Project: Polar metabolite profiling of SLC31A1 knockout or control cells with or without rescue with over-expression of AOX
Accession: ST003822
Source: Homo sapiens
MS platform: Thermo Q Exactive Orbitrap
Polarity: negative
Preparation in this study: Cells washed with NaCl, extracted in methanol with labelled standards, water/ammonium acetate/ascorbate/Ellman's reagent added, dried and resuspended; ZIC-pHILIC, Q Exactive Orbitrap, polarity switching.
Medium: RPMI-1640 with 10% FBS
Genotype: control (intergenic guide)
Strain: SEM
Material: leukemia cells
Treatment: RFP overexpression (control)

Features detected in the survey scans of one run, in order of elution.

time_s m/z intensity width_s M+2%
748 97.030 6.9e4 29 -
750 427.054 1.3e6 30 -
750 216.015 1.2e6 22 -
750 261.025 4.6e5 31 -
750 172.025 4.5e5 25 -
750 371.027 2.0e5 18 -
750 312.037 1.6e5 12 -
750 391.053 1.3e5 35 -
750 317.016 9.2e4 11 -
751 451.074 3.0e5 47 -
751 565.107 1.2e5 46 -
753 87.009 5.7e5 220 -
753 426.058 3.0e5 32 -
753 428.058 1.9e5 17 -
753 154.995 7.0e4 8 -
754 361.042 4.4e5 18 -
754 387.058 2.4e5 22 -
754 247.046 1.2e5 50 -
754 153.992 1.1e5 6 -
754 339.046 1.1e5 17 -
754 197.997 9.1e4 14 -
756 381.032 1.8e5 14 -
757 353.037 2.8e5 14 -
757 309.047 1.7e5 27 -
757 495.080 1.1e5 29 -
757 410.047 8.7e4 25 -
757 487.096 7.1e4 20 -
757 467.049 6.6e4 21 -
759 567.123 8.2e4 16 -
759 515.090 2.8e5 35 -
759 257.982 1.7e5 5 -
759 154.004 1.1e5 25 -
761 409.044 5.0e5 31 -
761 285.026 1.5e5 18 -
761 231.051 1.3e5 20 -
761 391.033 1.2e5 54 -
761 477.069 1.1e5 17 -
761 185.987 1.1e5 79 -
761 166.999 6.6e4 20 -
762 408.047 1.3e5 23 -
762 579.029 1.3e5 11 -
762 289.020 2.1e5 20 -
762 369.009 1.3e5 15 -
762 505.063 9.1e4 11 -
764 187.966 1.9e5 12 -
764 257.982 1.4e5 5 -
764 143.976 8.7e4 12 -
765 581.101 9.0e4 39 -
765 240.871 7.8e4 32 -
765 160.893 7.6e4 40 -
767 159.030 5.9e5 17 -
768 397.044 1.5e5 25 -
768 231.015 6.4e5 17 -
768 245.030 3.4e5 17 -
769 395.969 8.3e5 3 -
769 396.961 4.4e5 3 -
769 257.982 3.2e5 3 -
770 303.036 3.1e5 45 -
770 187.025 2.7e5 19 -
770 139.004 1.2e5 42 -
771 169.015 6.9e5 17 -
771 137.025 1.2e5 344 -
771 162.894 9.6e4 45 -
773 537.111 8.2e4 44 -
773 379.033 2.6e5 14 -
773 157.014 2.5e5 25 -
773 493.064 1.1e5 35 -
773 215.998 8.0e4 17 -
773 378.037 7.6e4 12 -
774 219.015 2.2e5 28 -
776 349.042 2.5e5 40 -
776 73.030 1.8e5 35 -
776 297.047 1.1e5 26 -
776 477.089 9.9e4 20 -
777 257.982 1.7e5 3 -
778 210.986 1.3e5 15 -
778 124.988 9.4e4 20 -
779 591.085 6.7e4 34 -
779 379.016 9.4e4 12 -
781 154.003 7.6e4 17 -
781 185.082 7.1e4 327 -
782 424.055 1.2e5 32 -
782 153.992 8.3e4 9 -
784 71.014 1.8e5 311 -
784 148.986 6.6e4 25 -
785 307.031 4.6e5 14 -
785 659.094 1.5e5 13 -
785 365.037 1.5e5 18 -
785 293.052 1.2e5 20 -
787 140.983 1.4e5 14 -
787 72.993 1.2e5 39 -
788 370.956 1.1e5 19 -
788 367.053 2.6e5 28 -
788 292.978 1.5e5 17 -
788 467.069 9.2e4 68 -
793 319.031 5.4e5 24 -
793 343.032 1.3e5 20 -
795 419.048 5.4e5 21 -
795 373.042 2.5e5 22 -
796 257.982 1.1e5 3 -
